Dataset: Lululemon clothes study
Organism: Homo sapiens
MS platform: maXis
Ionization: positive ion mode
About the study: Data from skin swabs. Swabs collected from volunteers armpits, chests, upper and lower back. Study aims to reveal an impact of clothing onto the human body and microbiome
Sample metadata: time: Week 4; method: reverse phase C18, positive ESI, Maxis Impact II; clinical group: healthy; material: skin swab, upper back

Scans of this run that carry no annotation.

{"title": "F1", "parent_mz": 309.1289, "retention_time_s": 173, "Mz": [309.1324, 307.1640, 293.0768, 283.0085, 269.1615, 261.1713, 260.1231, 237.0298, 233.0760, 231.1827, 223.0943, 213.1450, 210.9902, 197.1295, 197.0373, 182.0484, 181.0462, 167.1113, 167.0741, 145.9790, 113.0944, 85.0644], "intensity": [100, 8, 7, 7, 7, 9, 7, 8, 7, 7, 8, 6, 6, 8, 8, 6, 13, 7, 8, 9, 7, 8]}

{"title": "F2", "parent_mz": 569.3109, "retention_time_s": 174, "Mz": [569.3154, 567.5993, 567.5329, 502.1191, 484.2307, 442.7813, 409.1382, 375.1791, 351.1790, 325.1637, 323.1440, 307.1480, 297.1666, 291.1265, 279.0535, 263.0897, 250.1166, 249.1066, 197.7816, 184.0881, 139.0870, 129.1040], "intensity": [100, 12, 11, 9, 9, 10, 12, 9, 13, 12, 15, 14, 11, 10, 10, 9, 10, 18, 13, 9, 11, 12]}

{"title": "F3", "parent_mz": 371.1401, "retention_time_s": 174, "Mz": [369.2208, 360.0930, 351.7412, 351.0912, 328.2328, 322.2638, 315.1958, 312.1086, 312.0641, 311.1440, 311.1089, 282.1244, 265.0992, 245.1118, 237.0755, 229.1069, 223.0978, 205.1016, 191.1404, 181.0473, 177.0873, 116.0736], "intensity": [13, 8, 10, 7, 8, 9, 8, 21, 8, 14, 100, 8, 8, 7, 9, 7, 8, 7, 9, 7, 7, 8]}

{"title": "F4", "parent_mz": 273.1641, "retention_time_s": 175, "Mz": [273.1659, 271.0595, 265.0797, 263.1411, 263.0539, 257.0805, 254.9138, 253.1046, 251.0337, 233.0726, 229.0255, 219.0788, 213.0139, 212.0762, 211.1375, 173.1161, 151.0362, 151.0191, 139.0751, 118.0891, 85.0313, 75.0500], "intensity": [100, 15, 15, 13, 11, 12, 14, 13, 10, 15, 14, 12, 11, 17, 9, 14, 18, 10, 18, 11, 16, 15]}

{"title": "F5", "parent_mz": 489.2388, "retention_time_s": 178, "Mz": [489.2414, 486.0065, 478.9812, 464.0798, 457.1516, 450.8434, 405.1755, 396.1310, 292.1770, 274.1008, 267.1577, 265.1465, 235.1629, 235.0255, 229.1762, 211.0334, 207.9004, 189.0603, 181.0473, 147.0853, 103.0741, 102.0556], "intensity": [100, 9, 13, 9, 13, 12, 8, 9, 9, 8, 14, 13, 10, 9, 10, 9, 9, 8, 12, 10, 10, 10]}

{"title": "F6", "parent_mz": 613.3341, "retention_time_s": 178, "Mz": [613.3398, 603.3537, 567.2428, 554.3167, 553.8104, 553.7495, 528.0780, 524.7197, 517.9175, 517.3013, 409.2182, 372.1874, 369.2234, 367.2119, 367.1665, 355.1556, 325.1947, 295.1460, 267.1572, 243.1329, 240.1332, 186.1281], "intensity": [100, 13, 13, 13, 14, 14, 12, 13, 16, 27, 15, 14, 13, 19, 12, 11, 11, 12, 33, 14, 12, 12]}

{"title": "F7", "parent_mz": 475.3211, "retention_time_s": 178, "Mz": [475.3256, 460.0772, 457.1686, 449.0930, 426.1239, 411.1219, 397.0868, 349.1480, 267.1540, 253.1363, 240.1054, 235.1110, 233.1334, 228.1132, 223.0256, 211.0667, 183.0949, 171.1018, 147.1022, 145.0587, 141.1116, 86.0976], "intensity": [100, 18, 17, 18, 16, 15, 18, 17, 34, 21, 15, 16, 16, 19, 16, 17, 16, 14, 16, 16, 15, 15]}

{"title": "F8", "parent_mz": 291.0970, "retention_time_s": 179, "Mz": [291.1013, 282.1180, 282.0824, 272.1067, 260.0717, 257.0807, 252.0871, 247.0145, 237.0298, 219.0790, 210.0707, 199.1366, 192.0597, 184.1151, 182.9846, 179.1049, 168.0600, 148.0279, 138.0625, 137.0564, 110.0673, 98.9771], "intensity": [100, 27, 30, 46, 24, 24, 24, 25, 43, 24, 32, 29, 32, 31, 32, 24, 39, 34, 33, 32, 27, 26]}

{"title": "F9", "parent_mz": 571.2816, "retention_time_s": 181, "Mz": [557.2224, 517.2800, 517.2677, 517.1877, 473.0977, 469.2548, 370.6980, 351.2107, 325.1695, 311.1485, 310.1459, 309.1441, 308.1457, 307.1468, 291.1327, 287.1084, 285.1303, 228.1852, 217.0789, 213.1242, 181.0480, 139.0538], "intensity": [13, 9, 13, 8, 10, 9, 10, 9, 12, 20, 16, 100, 13, 12, 12, 15, 17, 10, 9, 9, 10, 8]}

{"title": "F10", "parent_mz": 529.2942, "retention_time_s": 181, "Mz": [527.7527, 527.2452, 515.2240, 493.2710, 477.2087, 462.1681, 461.9754, 453.2169, 434.5055, 285.1268, 284.1783, 283.1732, 281.1115, 267.1553, 267.1082, 263.0504, 257.1345, 256.1678, 213.0947, 212.1079, 186.1334, 181.0476], "intensity": [23, 40, 22, 28, 24, 25, 22, 26, 23, 30, 21, 49, 28, 100, 21, 22, 23, 22, 31, 36, 22, 40]}

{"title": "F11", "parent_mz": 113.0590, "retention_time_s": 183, "Mz": [113.0598, 112.2611], "intensity": [100, 26]}

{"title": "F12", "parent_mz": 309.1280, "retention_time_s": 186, "Mz": [309.1317, 307.1538, 292.1064, 290.1220, 289.1459, 264.0760, 263.0740, 249.0662, 237.0885, 233.1493, 223.0917, 215.1036, 209.1548, 207.1350, 191.0870, 188.1528, 172.1302, 159.0956, 139.0527, 119.0870, 99.0803, 87.0505], "intensity": [100, 65, 8, 7, 8, 8, 8, 7, 10, 8, 9, 8, 9, 13, 7, 8, 9, 8, 11, 8, 7, 10]}

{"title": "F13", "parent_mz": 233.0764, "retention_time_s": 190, "Mz": [233.0777, 224.0677, 219.9935, 217.1494, 217.1084, 217.0820, 216.0562, 198.0363, 185.0050, 161.0958, 155.1015, 151.0754, 150.0296, 149.0992], "intensity": [100, 25, 23, 24, 24, 21, 29, 18, 29, 21, 18, 27, 22, 25]}

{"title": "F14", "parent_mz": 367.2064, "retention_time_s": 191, "Mz": [367.2070, 365.2383, 365.1900, 365.1339, 340.0928, 334.1620, 333.1725, 324.1290, 305.1790, 297.1028, 295.1426, 287.1675, 264.1693, 243.1173, 234.1014, 229.0707, 225.1123, 205.1216, 177.0926, 137.0930, 121.0594, 83.0614], "intensity": [100, 22, 31, 45, 17, 18, 20, 23, 17, 18, 23, 24, 19, 30, 20, 18, 21, 20, 23, 18, 17, 20]}

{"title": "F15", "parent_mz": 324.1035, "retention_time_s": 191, "Mz": [322.1565, 308.2307, 308.1732, 307.1779, 291.1567, 282.0909, 276.0859, 268.0188, 265.1866, 247.2177, 247.1645, 247.0925, 247.0424, 246.1574, 235.0286, 232.1432, 189.1260, 140.1433, 139.1079, 133.0864, 114.0620, 113.0594], "intensity": [57, 83, 44, 100, 91, 46, 46, 44, 56, 61, 56, 50, 67, 46, 63, 52, 52, 43, 50, 57, 100, 94]}

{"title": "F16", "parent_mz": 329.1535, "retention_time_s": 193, "Mz": [329.1570, 327.2277, 321.1072, 316.3572, 311.1894, 293.1220, 291.1981, 251.1794, 251.0942, 247.1025, 244.0939, 239.1164, 234.1202, 219.0557, 205.1163, 180.0603, 170.0981, 167.1321, 119.0956, 115.9523, 113.0627, 102.0901], "intensity": [100, 10, 12, 11, 10, 11, 11, 11, 14, 12, 11, 12, 10, 13, 11, 13, 11, 17, 11, 10, 15, 12]}

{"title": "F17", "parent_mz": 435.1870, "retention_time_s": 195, "Mz": [379.1825, 360.1504, 333.0752, 329.1868, 327.0945, 325.0694, 308.0916, 302.1579, 260.0431, 255.1274, 253.1400, 247.0680, 245.1124, 240.0381, 233.0788, 223.1243, 223.0995, 209.0971, 201.0128, 181.0461, 180.0816, 139.0480], "intensity": [33, 39, 35, 40, 40, 34, 35, 41, 37, 33, 34, 40, 45, 58, 100, 37, 43, 33, 37, 34, 36, 75]}

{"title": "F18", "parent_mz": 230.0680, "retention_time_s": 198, "Mz": [230.0709, 221.0972, 220.0531, 215.0230, 212.0940, 211.1293, 200.0878, 199.0497, 197.8686, 193.9385, 184.1707, 163.0261, 158.0798, 150.0612, 132.0641, 131.0704, 113.0606, 110.0528, 106.0351, 105.0304, 100.9804, 95.0505], "intensity": [100, 35, 23, 61, 29, 39, 33, 34, 26, 38, 29, 27, 21, 71, 21, 32, 24, 20, 30, 39, 38, 40]}

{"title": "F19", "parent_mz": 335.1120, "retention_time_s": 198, "Mz": [335.1100, 333.2473, 333.1261, 329.1398, 328.6595, 319.1666, 319.0052, 317.1548, 309.1306, 295.0407, 281.0657, 273.0737, 262.1508, 258.0879, 233.0793, 228.1047, 206.2216, 205.1477, 192.0517, 163.0407, 144.0773, 133.0868], "intensity": [84, 70, 65, 68, 73, 76, 81, 68, 84, 68, 62, 68, 68, 76, 92, 73, 78, 62, 100, 62, 62, 70]}

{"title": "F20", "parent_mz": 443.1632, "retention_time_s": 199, "Mz": [443.1687, 441.2294, 441.1735, 440.6975, 400.2809, 342.1498, 325.1094, 319.1725, 316.1519, 279.1283, 278.0855, 245.0688, 235.0933, 234.0590, 233.0770, 224.0326, 221.0795, 209.1346, 177.0984, 153.0576, 121.0268, 109.0690], "intensity": [35, 20, 20, 23, 29, 23, 20, 22, 19, 20, 21, 21, 21, 21, 100, 19, 23, 19, 21, 24, 23, 21]}

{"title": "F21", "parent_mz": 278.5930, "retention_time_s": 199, "Mz": [270.1004, 268.0978, 267.0903, 263.1999, 262.1477, 261.1169, 259.1625, 237.0731, 225.0938, 225.0412, 219.0676, 211.0736, 207.0662, 203.1730, 201.0976, 197.0683, 195.0662, 170.1060, 168.0514, 158.9675, 131.0955, 99.9743], "intensity": [29, 45, 100, 26, 26, 29, 25, 28, 27, 28, 26, 28, 25, 30, 27, 37, 54, 38, 28, 26, 25, 34]}

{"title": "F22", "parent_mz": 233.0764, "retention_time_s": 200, "Mz": [233.0784, 219.0284, 217.1580, 217.1110, 215.1348, 212.0701, 211.0244, 205.0871, 199.9209, 195.9118, 189.1257, 187.0964, 185.1213, 185.0454, 170.1287, 169.1327, 169.0844, 163.0376, 124.9819, 120.0796, 115.0765, 113.0242], "intensity": [100, 6, 5, 8, 5, 8, 6, 9, 8, 6, 5, 8, 9, 5, 9, 7, 6, 7, 6, 4, 8, 8]}

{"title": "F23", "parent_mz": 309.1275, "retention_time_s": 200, "Mz": [309.1290, 307.1495, 297.1025, 293.1749, 293.1306, 289.0995, 286.0411, 258.1317, 245.1053, 244.2175, 243.0332, 237.7288, 233.1848, 227.1274, 195.0710, 187.1508, 183.0893, 175.0076, 169.0825, 163.1164, 159.0522, 141.0878], "intensity": [100, 12, 13, 10, 11, 17, 12, 14, 11, 12, 10, 11, 12, 13, 11, 11, 14, 14, 11, 10, 12, 11]}

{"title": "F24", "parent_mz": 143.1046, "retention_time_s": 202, "Mz": [143.1062, 138.9904, 126.0976, 125.0962, 124.9486, 107.0852, 106.9637, 97.1006, 84.9596, 83.0812], "intensity": [100, 28, 16, 77, 18, 18, 28, 27, 24, 26]}

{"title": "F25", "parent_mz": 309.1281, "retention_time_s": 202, "Mz": [309.1300, 292.1393, 291.1466, 280.0706, 275.2127, 263.2054, 230.1296, 229.0855, 218.1011, 210.0737, 204.0560, 181.1623, 166.1392, 159.0623, 151.1119, 139.0467, 135.1203, 121.0417, 100.0835, 95.0851, 93.0993, 93.0667], "intensity": [100, 9, 11, 9, 9, 9, 10, 14, 9, 10, 9, 10, 9, 11, 9, 11, 9, 9, 9, 9, 8, 8]}

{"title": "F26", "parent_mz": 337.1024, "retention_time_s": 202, "Mz": [337.1033, 335.1389, 326.1075, 319.9759, 319.1855, 299.0968, 281.1649, 275.0773, 267.1097, 261.0805, 250.1822, 243.1357, 234.1285, 227.0874, 222.0815, 221.0983, 221.0768, 213.1241, 191.1055, 151.0409, 121.0373, 107.0523], "intensity": [100, 15, 16, 19, 15, 16, 16, 17, 15, 15, 17, 17, 17, 17, 15, 15, 22, 21, 16, 15, 16, 15]}

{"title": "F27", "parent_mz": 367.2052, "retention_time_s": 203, "Mz": [367.2075, 365.1904, 365.1345, 349.1994, 337.1136, 315.0933, 309.1663, 305.1582, 291.1431, 279.1463, 270.1062, 265.1394, 262.1309, 261.0712, 253.1173, 252.1289, 251.1247, 233.1030, 205.0703, 201.1367, 166.0547, 119.0823], "intensity": [100, 14, 15, 9, 7, 8, 8, 7, 9, 8, 8, 7, 8, 8, 7, 18, 34, 7, 7, 7, 7, 7]}

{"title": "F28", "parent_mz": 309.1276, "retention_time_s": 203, "Mz": [309.1302, 262.1986, 258.1992, 257.1922, 247.1722, 244.1680, 218.1043, 217.0732, 203.0902, 199.0296, 195.1018, 189.1233, 177.1244, 175.0790, 161.0857, 156.0777, 144.0698, 127.0747, 110.0672, 107.0977, 99.0305, 93.0706], "intensity": [100, 9, 9, 11, 9, 7, 7, 8, 6, 6, 9, 9, 7, 8, 8, 6, 6, 6, 8, 9, 10, 8]}

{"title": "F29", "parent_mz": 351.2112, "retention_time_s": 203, "Mz": [351.2143, 349.1661, 333.1701, 333.0345, 332.1011, 319.1859, 313.1415, 313.0534, 311.1255, 310.1146, 293.1689, 277.1027, 251.0715, 227.1337, 227.0227, 206.0467, 183.9987, 179.0752, 172.0827, 169.0837, 167.0622, 107.0771], "intensity": [100, 13, 12, 9, 9, 9, 13, 10, 8, 14, 8, 10, 9, 10, 8, 8, 8, 10, 8, 8, 9, 9]}

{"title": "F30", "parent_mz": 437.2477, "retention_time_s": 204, "Mz": [437.2491, 435.7448, 394.2743, 376.9126, 373.0524, 338.2444, 329.1246, 327.1964, 319.1859, 306.1783, 305.1512, 283.1757, 273.9656, 267.1165, 265.1121, 260.0072, 253.0825, 226.1114, 213.1210, 209.0851, 106.0533, 100.1135], "intensity": [100, 36, 25, 46, 31, 28, 24, 30, 34, 23, 23, 29, 25, 23, 26, 26, 27, 25, 23, 25, 23, 28]}

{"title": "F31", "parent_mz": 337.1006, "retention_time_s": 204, "Mz": [337.1041, 335.1842, 328.1282, 319.2015, 299.1247, 267.1003, 263.1605, 257.1116, 257.0773, 249.1566, 245.1087, 237.1062, 232.0370, 222.0768, 201.0820, 198.9509, 181.0875, 176.0685, 149.0943, 129.0556, 117.0892, 105.0365], "intensity": [100, 22, 15, 12, 10, 10, 12, 10, 12, 11, 11, 16, 13, 14, 12, 11, 10, 13, 15, 12, 11, 10]}

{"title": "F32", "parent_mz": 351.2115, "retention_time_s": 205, "Mz": [351.2146, 349.1963, 335.2184, 334.3038, 333.2022, 307.2139, 305.1638, 293.1730, 251.1155, 246.9859, 237.0692, 235.1506, 235.0934, 233.0755, 217.0965, 215.1145, 213.1184, 195.0989, 161.0957, 149.0578, 113.0624, 95.0871], "intensity": [100, 14, 9, 9, 13, 8, 12, 12, 10, 11, 10, 14, 24, 10, 10, 13, 12, 8, 8, 9, 9, 13]}

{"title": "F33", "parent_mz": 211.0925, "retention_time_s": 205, "Mz": [211.0934, 194.0905, 183.0625, 181.0713, 177.0077, 175.1026, 165.1346, 149.0943, 149.0594, 125.0956, 107.0915, 93.0379, 81.0732], "intensity": [100, 26, 15, 21, 21, 19, 16, 20, 35, 19, 17, 15, 18]}

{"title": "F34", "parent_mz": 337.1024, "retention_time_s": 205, "Mz": [337.1060, 335.1853, 330.6617, 323.0899, 321.1991, 319.1483, 315.0613, 279.1417, 278.1146, 273.1420, 232.1279, 216.1176, 212.0209, 181.0418, 172.9876, 157.0969, 156.0105, 146.1015, 143.1057, 111.0870, 105.0691, 99.0364], "intensity": [100, 30, 19, 15, 15, 19, 18, 14, 21, 12, 14, 12, 18, 13, 14, 12, 18, 16, 12, 12, 16, 13]}

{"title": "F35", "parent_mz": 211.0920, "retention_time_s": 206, "Mz": [211.0951, 204.0335, 199.1167, 170.1107, 167.0648, 150.0588, 149.0919, 149.0636, 149.0502, 139.0070, 135.0742, 121.1010, 110.1069, 109.0895, 105.0324, 94.0743], "intensity": [100, 24, 20, 5, 25, 17, 19, 26, 19, 23, 38, 22, 22, 20, 22, 19]}

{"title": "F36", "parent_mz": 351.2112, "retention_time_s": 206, "Mz": [351.2141, 349.2082, 335.1930, 333.1011, 333.0635, 300.2278, 293.1685, 293.1411, 273.0895, 263.1540, 262.1406, 253.1458, 248.1172, 236.1045, 235.0935, 181.0500, 149.0992, 137.0953, 131.0884, 101.0923, 99.0444, 95.0076], "intensity": [100, 7, 6, 7, 7, 8, 6, 6, 6, 6, 8, 6, 7, 7, 15, 6, 8, 6, 8, 7, 7, 8]}

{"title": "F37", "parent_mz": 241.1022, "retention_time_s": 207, "Mz": [241.1038, 238.1256, 234.1138, 225.1052, 223.1329, 222.1461, 222.0662, 221.1117, 209.0162, 207.1489, 207.0974, 202.9570, 198.0897, 183.1490, 183.1031, 181.0796, 173.0481, 155.1215, 145.0181, 127.1129, 122.0739, 96.0509], "intensity": [100, 12, 4, 10, 6, 9, 8, 3, 7, 9, 6, 3, 12, 7, 8, 8, 10, 5, 11, 5, 9, 8]}

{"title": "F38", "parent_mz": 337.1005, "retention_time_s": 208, "Mz": [337.1026, 335.1815, 335.1350, 335.0767, 321.1760, 308.8957, 303.8934, 279.1488, 267.1233, 267.0614, 258.1035, 234.1321, 215.1207, 213.0635, 201.0352, 197.1071, 194.0852, 163.0786, 160.0588, 151.0829, 131.0794, 90.9732], "intensity": [100, 26, 19, 13, 10, 11, 8, 12, 12, 9, 11, 11, 11, 9, 10, 9, 12, 10, 11, 9, 8, 9]}

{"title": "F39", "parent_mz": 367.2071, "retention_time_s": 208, "Mz": [367.2059, 365.1920, 365.1366, 365.0860, 351.1777, 349.2007, 346.0317, 295.1292, 282.9615, 251.1322, 244.9905, 239.1391, 237.1309, 233.1154, 220.0912, 213.1217, 199.0944, 165.0555, 150.0492, 136.0760, 129.0784, 99.0445], "intensity": [100, 87, 38, 25, 30, 35, 23, 21, 24, 23, 31, 26, 21, 34, 26, 25, 37, 22, 27, 32, 21, 25]}

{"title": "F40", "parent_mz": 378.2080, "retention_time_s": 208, "Mz": [376.2482, 360.2156, 353.1135, 343.1039, 341.2326, 338.1165, 336.2155, 306.0984, 302.1047, 297.0208, 294.0286, 279.1355, 263.1025, 262.1311, 221.0768, 213.1230, 179.0433, 173.0508, 140.0728, 107.0834, 97.0999, 89.0629], "intensity": [70, 83, 89, 65, 63, 65, 67, 63, 65, 61, 65, 74, 61, 74, 65, 100, 59, 57, 76, 67, 70, 70]}

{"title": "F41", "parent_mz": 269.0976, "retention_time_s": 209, "Mz": [269.0977, 267.1545, 251.1479, 239.1227, 235.0475, 234.9589, 233.1084, 229.0381, 210.1120, 205.1221, 202.1127, 201.0778, 193.1295, 187.2033, 183.0361, 167.1038, 153.0920, 151.0097, 126.0533, 122.1071, 113.0606, 95.0525], "intensity": [100, 10, 13, 11, 12, 9, 11, 15, 10, 13, 10, 15, 10, 9, 13, 14, 18, 12, 18, 16, 12, 22]}

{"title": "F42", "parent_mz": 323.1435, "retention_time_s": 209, "Mz": [323.1469, 321.1287, 321.0894, 304.1891, 289.1831, 287.0805, 270.1527, 265.1095, 264.0858, 238.0706, 209.1547, 209.0798, 207.0948, 191.0787, 180.1031, 138.0627, 132.1053, 123.0331, 119.0804, 110.0675, 101.0585, 97.0628], "intensity": [100, 10, 9, 11, 22, 9, 8, 7, 13, 10, 10, 9, 15, 9, 11, 9, 9, 9, 9, 9, 13, 9]}

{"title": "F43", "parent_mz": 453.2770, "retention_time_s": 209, "Mz": [453.2820, 451.2690, 451.2326, 435.2541, 426.2072, 420.2993, 393.1964, 386.0618, 364.2399, 356.0691, 344.1750, 338.0914, 335.0626, 334.6581, 323.1625, 265.1743, 235.0841, 227.1432, 196.0715, 183.1020, 163.0763, 123.0375], "intensity": [100, 37, 32, 12, 14, 13, 15, 12, 14, 12, 16, 13, 12, 13, 19, 13, 14, 12, 13, 12, 12, 11]}

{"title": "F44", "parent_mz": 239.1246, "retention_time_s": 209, "Mz": [239.1279, 223.1630, 222.1497, 220.0886, 216.1036, 208.0991, 203.1389, 198.0900, 197.0515, 195.0828, 193.0963, 188.9539, 184.1154, 161.0179], "intensity": [100, 64, 49, 81, 34, 51, 47, 45, 62, 53, 49, 23, 74, 13]}

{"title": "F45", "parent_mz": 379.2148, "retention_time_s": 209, "Mz": [379.2150, 377.2051, 377.1673, 376.8942, 375.8279, 372.1269, 366.1618, 340.1414, 323.0658, 285.1537, 280.1450, 274.0685, 251.0311, 247.0824, 245.1467, 192.0048, 189.0799, 183.1088, 153.1093, 145.0999, 133.0845, 129.0921], "intensity": [100, 37, 23, 35, 20, 30, 25, 23, 22, 21, 23, 21, 21, 25, 30, 20, 27, 28, 26, 28, 21, 20]}

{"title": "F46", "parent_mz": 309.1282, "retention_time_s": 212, "Mz": [309.1313, 307.1359, 293.2065, 293.1383, 275.2104, 273.1822, 263.1319, 249.1886, 245.0611, 239.1360, 215.1414, 211.0106, 183.1033, 176.8969, 167.0703, 158.1148, 141.0527, 127.1131, 109.0273, 105.0694, 103.0541, 93.0708], "intensity": [100, 10, 11, 7, 9, 8, 7, 8, 9, 7, 16, 6, 7, 10, 7, 8, 8, 7, 8, 7, 9, 8]}

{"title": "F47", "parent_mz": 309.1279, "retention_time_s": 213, "Mz": [309.1317, 289.0820, 286.0730, 273.1861, 263.0614, 245.0463, 219.1122, 217.0770, 211.0748, 210.0979, 195.0998, 184.1481, 175.1218, 159.0883, 156.0734, 143.1063, 136.9816, 136.0695, 125.1296, 119.0850, 113.9625, 85.0426], "intensity": [100, 10, 21, 8, 9, 13, 10, 8, 8, 9, 9, 8, 8, 8, 8, 8, 9, 9, 9, 8, 9, 8]}

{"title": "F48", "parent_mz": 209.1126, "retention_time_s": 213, "Mz": [193.1548, 193.1216, 192.1100, 191.1401, 184.0914, 181.0882, 180.0286, 169.1207, 153.1687, 153.0923, 149.0596, 137.0953, 134.1021, 133.0985, 127.0752, 107.0508, 105.0320, 99.0468, 95.0507, 94.0669], "intensity": [41, 38, 38, 57, 41, 55, 51, 47, 83, 57, 79, 55, 57, 57, 53, 41, 100, 51, 40, 55]}

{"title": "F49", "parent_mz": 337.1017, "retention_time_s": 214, "Mz": [337.1063, 335.1825, 320.1985, 319.1623, 317.1057, 315.0734, 306.1970, 303.2768, 303.0792, 294.2072, 287.1215, 285.1373, 276.1632, 275.0787, 232.0896, 229.0988, 221.1094, 177.0960, 175.1113, 163.0766, 156.0460, 154.1265], "intensity": [100, 18, 13, 12, 12, 14, 14, 12, 12, 12, 12, 18, 12, 13, 16, 16, 15, 20, 12, 14, 12, 17]}

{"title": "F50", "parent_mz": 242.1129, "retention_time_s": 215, "Mz": [242.1121, 225.1517, 223.0321, 219.0587, 215.0013, 212.1317, 211.0599, 208.1767, 207.1493, 202.7729, 200.1615, 195.1357, 195.0800, 191.0209, 185.0786, 185.0488, 159.1206, 148.0509, 137.1329, 137.0980, 123.0817, 96.0862], "intensity": [100, 16, 18, 9, 11, 13, 14, 12, 18, 10, 16, 12, 12, 10, 12, 19, 11, 23, 20, 19, 19, 23]}

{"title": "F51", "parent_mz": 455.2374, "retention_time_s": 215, "Mz": [455.2422, 453.2790, 453.2446, 452.7097, 452.2686, 451.2700, 377.1610, 370.1817, 368.1232, 357.1258, 349.1808, 325.1797, 309.1096, 309.0221, 290.8958, 284.9586, 265.0933, 257.1098, 244.1188, 242.1098, 238.1127, 146.0730], "intensity": [70, 100, 38, 14, 16, 17, 15, 13, 14, 14, 19, 20, 15, 12, 13, 14, 16, 15, 12, 22, 22, 12]}

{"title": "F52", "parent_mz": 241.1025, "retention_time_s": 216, "Mz": [241.1031, 239.0641, 229.1344, 227.9182, 221.1534, 219.0589, 214.0387, 209.0481, 207.0260, 197.1269, 167.0728, 164.1538, 154.0594, 151.1124, 127.1131, 105.0326], "intensity": [100, 10, 20, 6, 12, 16, 12, 11, 18, 12, 9, 10, 15, 9, 13, 15]}

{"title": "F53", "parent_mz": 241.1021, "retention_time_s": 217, "Mz": [239.0890, 233.1494, 231.1044, 229.0714, 225.0951, 222.9044, 215.1475, 211.1672, 195.0273, 190.0754, 181.0667, 170.9930, 164.0826, 154.9929, 143.1110, 131.0591, 121.0663, 107.0878], "intensity": [53, 58, 47, 83, 50, 53, 67, 67, 42, 100, 36, 58, 83, 47, 58, 86, 83, 64]}

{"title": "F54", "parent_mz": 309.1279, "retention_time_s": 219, "Mz": [309.1294, 293.2129, 293.1768, 293.1515, 292.2192, 292.1329, 276.0959, 251.1978, 235.0256, 231.9977, 231.1280, 227.1668, 226.1384, 225.0766, 196.0962, 172.1271, 163.1091, 149.0956, 139.0869, 134.9886, 123.1058, 99.0404], "intensity": [100, 11, 12, 11, 9, 11, 16, 12, 14, 10, 13, 16, 17, 11, 12, 10, 10, 9, 11, 10, 14, 11]}

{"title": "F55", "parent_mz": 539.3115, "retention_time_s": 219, "Mz": [537.2769, 536.1680, 457.2072, 420.3188, 397.1942, 393.1720, 381.1543, 378.1858, 346.2044, 345.1988, 305.0644, 301.1545, 274.0515, 267.1524, 239.1487, 213.1245, 197.1126, 195.1269, 161.0934, 159.1002, 115.0361, 107.0833], "intensity": [12, 8, 9, 8, 8, 8, 8, 9, 8, 33, 9, 8, 8, 8, 100, 12, 8, 8, 9, 8, 12, 8]}

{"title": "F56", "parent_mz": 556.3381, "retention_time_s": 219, "Mz": [554.3056, 539.3181, 525.7697, 441.1644, 403.2058, 372.1184, 357.1628, 345.2024, 338.1075, 337.1061, 327.1923, 315.0863, 288.1179, 250.0944, 240.1520, 239.2084, 239.1489, 231.1356, 213.1224, 191.0040, 133.0851, 130.0462], "intensity": [18, 100, 26, 20, 17, 22, 17, 65, 16, 22, 22, 16, 19, 15, 16, 17, 82, 16, 38, 15, 21, 18]}

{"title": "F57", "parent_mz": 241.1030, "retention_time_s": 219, "Mz": [241.1041, 232.0917, 225.2170, 223.1655, 221.1175, 214.9454, 197.1517, 195.0880, 191.1224, 189.1178, 185.0267, 167.0726, 163.0735, 147.0854, 138.9882, 119.8595, 108.1141, 93.0726], "intensity": [100, 10, 15, 12, 17, 20, 11, 17, 11, 14, 15, 8, 16, 19, 13, 11, 3, 28]}

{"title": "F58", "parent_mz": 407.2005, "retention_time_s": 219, "Mz": [407.2015, 405.1775, 396.2343, 381.2515, 370.8786, 364.1100, 363.1568, 359.6662, 343.1554, 337.1376, 333.1981, 297.1544, 265.1396, 265.1122, 249.1110, 245.1369, 235.1068, 181.0795, 151.0387, 123.0439, 121.1054, 75.0672], "intensity": [100, 16, 13, 11, 10, 13, 13, 13, 10, 13, 10, 10, 12, 12, 11, 12, 14, 12, 13, 21, 11, 14]}

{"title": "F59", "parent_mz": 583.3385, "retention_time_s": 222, "Mz": [583.3413, 581.3386, 581.2875, 576.2187, 498.7550, 451.2464, 391.1627, 381.1931, 346.2083, 345.1982, 301.1935, 295.7177, 284.1753, 283.1741, 275.1899, 265.1660, 264.8365, 230.0755, 213.1211, 177.1114, 133.0869, 89.0574], "intensity": [46, 23, 14, 13, 16, 22, 13, 17, 28, 73, 13, 14, 22, 100, 14, 16, 16, 14, 33, 13, 25, 15]}

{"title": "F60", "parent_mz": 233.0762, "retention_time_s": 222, "Mz": [233.0777, 221.1085, 217.1439, 215.1585, 209.0448, 203.1100, 201.1790, 194.1017, 189.0411, 186.9305, 185.0619, 179.0405, 173.0663, 172.0722, 162.0172, 159.0349, 153.0941, 118.9780], "intensity": [100, 21, 16, 25, 11, 30, 5, 31, 20, 21, 17, 14, 10, 18, 28, 17, 13, 20]}

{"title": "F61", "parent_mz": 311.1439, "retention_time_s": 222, "Mz": [311.1454, 309.1859, 309.1298, 307.0850, 265.1153, 263.1217, 255.0664, 244.0889, 235.1049, 213.0750, 197.1405, 196.0933, 189.0435, 183.0805, 181.0285, 171.0810, 167.0725, 161.0596, 145.0995, 143.1177, 139.1056, 123.0350], "intensity": [41, 19, 100, 21, 19, 22, 22, 20, 16, 17, 16, 27, 18, 20, 17, 19, 25, 42, 17, 19, 22, 16]}

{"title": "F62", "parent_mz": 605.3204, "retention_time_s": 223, "Mz": [605.3257, 603.3203, 602.3766, 574.3015, 546.6360, 492.2596, 491.2606, 473.2470, 448.2669, 447.2701, 428.2896, 427.1570, 398.9865, 367.1736, 341.1629, 305.1564, 304.1540, 288.1474, 287.1468, 286.1800, 201.1115, 171.0525], "intensity": [100, 2, 2, 3, 2, 2, 2, 4, 2, 4, 2, 2, 2, 2, 2, 12, 2, 2, 2, 2, 2, 2]}

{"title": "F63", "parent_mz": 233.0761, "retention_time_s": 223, "Mz": [233.0772, 226.1057, 218.1016, 218.0692, 217.1292, 213.9162, 202.0870, 191.0978, 186.0360, 184.0719, 133.0958, 99.0425], "intensity": [100, 18, 20, 22, 15, 11, 15, 12, 18, 22, 18, 20]}
